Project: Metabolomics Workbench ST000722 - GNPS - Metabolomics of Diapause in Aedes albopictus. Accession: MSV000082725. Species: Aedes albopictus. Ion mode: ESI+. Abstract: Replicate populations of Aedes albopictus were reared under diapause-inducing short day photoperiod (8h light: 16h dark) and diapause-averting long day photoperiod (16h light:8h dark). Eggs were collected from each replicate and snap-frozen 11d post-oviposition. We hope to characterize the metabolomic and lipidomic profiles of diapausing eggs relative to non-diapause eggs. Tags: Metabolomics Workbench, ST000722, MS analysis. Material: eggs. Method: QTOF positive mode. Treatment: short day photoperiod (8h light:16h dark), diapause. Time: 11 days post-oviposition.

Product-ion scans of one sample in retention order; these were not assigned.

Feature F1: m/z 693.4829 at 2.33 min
377.1211 (4) / 377.1965 (10) / 573.3391 (6) / 573.3646 (4) /
573.4182 (100) / 591.4401 (5) / 633.4221 (68) / 651.4432 (5) /
693.4912 (49)

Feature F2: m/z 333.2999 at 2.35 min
121.0998 (11) / 122.1040 (19) / 139.1087 (18) / 140.1123 (17) /
149.0573 (16) / 150.0609 (26) / 157.1184 (10) / 185.1177 (30) /
186.1189 (23) / 213.0690 (12) / 242.1828 (64) / 316.1223 (12) /
316.1416 (14) / 316.2551 (100)

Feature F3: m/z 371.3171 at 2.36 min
59.0619 (100) / 129.0537 (13) / 263.2309 (11) / 282.2781 (13) /
310.3112 (17) / 321.2730 (11) / 325.1801 (12) / 336.2946 (15) /
339.2719 (13) / 341.2010 (13) / 353.2923 (20) / 354.3069 (23) /
356.2200 (26) / 371.3213 (85)

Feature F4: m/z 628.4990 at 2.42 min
89.0608 (3) / 133.0853 (2) / 177.1145 (3) / 415.2545 (3) /
546.3550 (14) / 557.2037 (4) / 568.1935 (2) / 570.3680 (2) /
587.4927 (3) / 593.4345 (2) / 611.4396 (3) / 611.4680 (12) /
611.4965 (3) / 628.5057 (100)

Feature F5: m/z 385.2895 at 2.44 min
59.0613 (6) / 80.9479 (6) / 149.0740 (9) / 179.0977 (4) /
308.2598 (15) / 325.2045 (70) / 327.2218 (30) / 343.2041 (5) /
344.1682 (10) / 350.3175 (3) / 367.2816 (4) / 367.3217 (4) /
367.3659 (8) / 385.2880 (100)

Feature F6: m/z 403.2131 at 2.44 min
321.2088 (99) / 343.2008 (67) / 362.2318 (9) / 403.2121 (100)

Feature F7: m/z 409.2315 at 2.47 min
149.0219 (2) / 308.2984 (3) / 309.2417 (1) / 321.2266 (4) /
327.2282 (35) / 349.2571 (1) / 391.3183 (2) / 392.3437 (2) /
409.2356 (100)

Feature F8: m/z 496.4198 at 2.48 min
89.0596 (5) / 133.0846 (6) / 177.1139 (4) / 184.0739 (11) /
283.1746 (29) / 336.3272 (56) / 407.3550 (8) / 436.2861 (7) /
455.3140 (27) / 478.2295 (3) / 478.3085 (3) / 478.3400 (8) /
479.3983 (11) / 496.4271 (100)

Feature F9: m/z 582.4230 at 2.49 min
184.0725 (8) / 300.2892 (43) / 506.3655 (6) / 524.3705 (100) /
582.4232 (18)

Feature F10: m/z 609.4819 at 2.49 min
327.2269 (100) / 609.4746 (34)

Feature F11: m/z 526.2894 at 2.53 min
104.1064 (3) / 167.9799 (3) / 184.0742 (11) / 185.0766 (5) /
186.0744 (3) / 198.0914 (2) / 283.2678 (2) / 406.1822 (2) /
465.2366 (45) / 483.2400 (2) / 491.0403 (2) / 508.3628 (4) /
508.3799 (3) / 526.2885 (100)

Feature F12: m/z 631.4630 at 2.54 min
301.1390 (4) / 327.2301 (41) / 546.3445 (5) / 570.1921 (2) /
571.3494 (6) / 596.3952 (3) / 596.4318 (3) / 631.4658 (100)

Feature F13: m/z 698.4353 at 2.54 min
465.2264 (4) / 515.3650 (11) / 515.3859 (3) / 524.3607 (6) /
601.1371 (5) / 638.1810 (2) / 638.2967 (2) / 638.3264 (4) /
638.5123 (6) / 639.3484 (12) / 639.3748 (10) / 639.4178 (2) /
640.4297 (5) / 698.4407 (100)

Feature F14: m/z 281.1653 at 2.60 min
149.0219 (60) / 150.0257 (85) / 151.0270 (100) / 206.0855 (12) /
207.0903 (18) / 281.1652 (38)

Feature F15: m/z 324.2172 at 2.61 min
88.1127 (4) / 97.0647 (4) / 101.0629 (5) / 113.0629 (3) /
149.0229 (54) / 205.0819 (22) / 253.2620 (31) / 279.0915 (4) /
279.1568 (31) / 289.1666 (9) / 289.1817 (5) / 289.2067 (4) /
307.2011 (3) / 324.2133 (100)

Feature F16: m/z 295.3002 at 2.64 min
57.0378 (5) / 57.0698 (2) / 95.0866 (2) / 149.0247 (28) /
162.0998 (8) / 199.0315 (12) / 217.0332 (12) / 221.1203 (9) /
222.1131 (6) / 235.1275 (13) / 277.2179 (14) / 277.2946 (19) /
295.2967 (100)

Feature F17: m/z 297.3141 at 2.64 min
97.1008 (6) / 122.0326 (5) / 149.0225 (100) / 150.0254 (95) /
205.0879 (11) / 206.0847 (15) / 206.0974 (6) / 279.2372 (7) /
280.1607 (56)

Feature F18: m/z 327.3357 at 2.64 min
59.0619 (7) / 98.9842 (20) / 152.0602 (8) / 153.0688 (7) /
174.9921 (12) / 215.0253 (13) / 250.9969 (11) / 251.0515 (5) /
282.2782 (97) / 286.1600 (4) / 295.2549 (7) / 310.3125 (42) /
327.3354 (100)

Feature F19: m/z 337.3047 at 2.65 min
59.0625 (74) / 337.3000 (100)

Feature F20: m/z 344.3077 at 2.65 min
98.9844 (6) / 152.0577 (5) / 174.9929 (5) / 233.0401 (5) /
251.0015 (5) / 268.2993 (10) / 303.1515 (5) / 327.0099 (13) /
327.0777 (100) / 327.2017 (7) / 327.2880 (6) / 344.3080 (93)

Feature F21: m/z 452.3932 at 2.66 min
89.0605 (8) / 133.0826 (10) / 239.1491 (16) / 311.2755 (5) /
399.3335 (4) / 417.3369 (12) / 435.3689 (94) / 452.3979 (100)

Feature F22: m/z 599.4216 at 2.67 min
59.0614 (11) / 285.1752 (3) / 321.0399 (2) / 321.3307 (2) /
411.3073 (19) / 479.2022 (1) / 523.3467 (4) / 523.3771 (4) /
539.1627 (3) / 539.2578 (2) / 541.3535 (2) / 541.3759 (6) /
541.3870 (4) / 599.4227 (100)

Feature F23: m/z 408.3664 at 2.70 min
89.0603 (6) / 133.0840 (6) / 149.0231 (27) / 167.0330 (4) /
195.1216 (32) / 251.0465 (8) / 391.2853 (17) / 391.3415 (100) /
408.3707 (55)

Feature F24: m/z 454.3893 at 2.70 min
85.0304 (2) / 101.1073 (1) / 149.0240 (1) / 301.1326 (1) /
313.2827 (1) / 353.2775 (1) / 401.3424 (1) / 413.2673 (19) /
419.3972 (1) / 437.3682 (5) / 454.3882 (100)

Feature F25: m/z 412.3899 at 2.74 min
59.0633 (25) / 88.1133 (12) / 100.1160 (6) / 264.0917 (1) /
377.3034 (11) / 395.2497 (1) / 395.3565 (10) / 395.3844 (1) /
412.3900 (100)

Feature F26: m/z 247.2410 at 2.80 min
67.0528 (13) / 79.0558 (10) / 81.0764 (10) / 83.0945 (13) /
109.0613 (11) / 121.1025 (50) / 123.0858 (6) / 135.1180 (46) /
188.0950 (15) / 212.1300 (16) / 230.1054 (11) / 230.1393 (16) /
230.1514 (16) / 247.2449 (100)

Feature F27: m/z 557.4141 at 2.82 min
89.0601 (3) / 133.0851 (6) / 177.1114 (4) / 221.1401 (2) /
265.1717 (3) / 279.0908 (3) / 321.2065 (2) / 436.7652 (4) /
497.1998 (2) / 540.4185 (2) / 548.8860 (5) / 548.9092 (11) /
549.3923 (7) / 557.4105 (100)

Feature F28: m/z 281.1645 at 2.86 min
121.0287 (5) / 149.0226 (51) / 150.0256 (69) / 151.0281 (100) /
205.0868 (6) / 206.0903 (13) / 207.0895 (13) / 281.1623 (34)

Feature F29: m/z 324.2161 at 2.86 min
88.1144 (2) / 101.0622 (5) / 149.0229 (51) / 205.0825 (16) /
205.0927 (4) / 242.2538 (8) / 253.2701 (8) / 279.0879 (6) /
279.1488 (20) / 279.1613 (33) / 289.1647 (9) / 324.2169 (100)

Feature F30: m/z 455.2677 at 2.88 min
321.2091 (100) / 335.2394 (5) / 377.2407 (5) / 395.2466 (31) /
455.2682 (82)
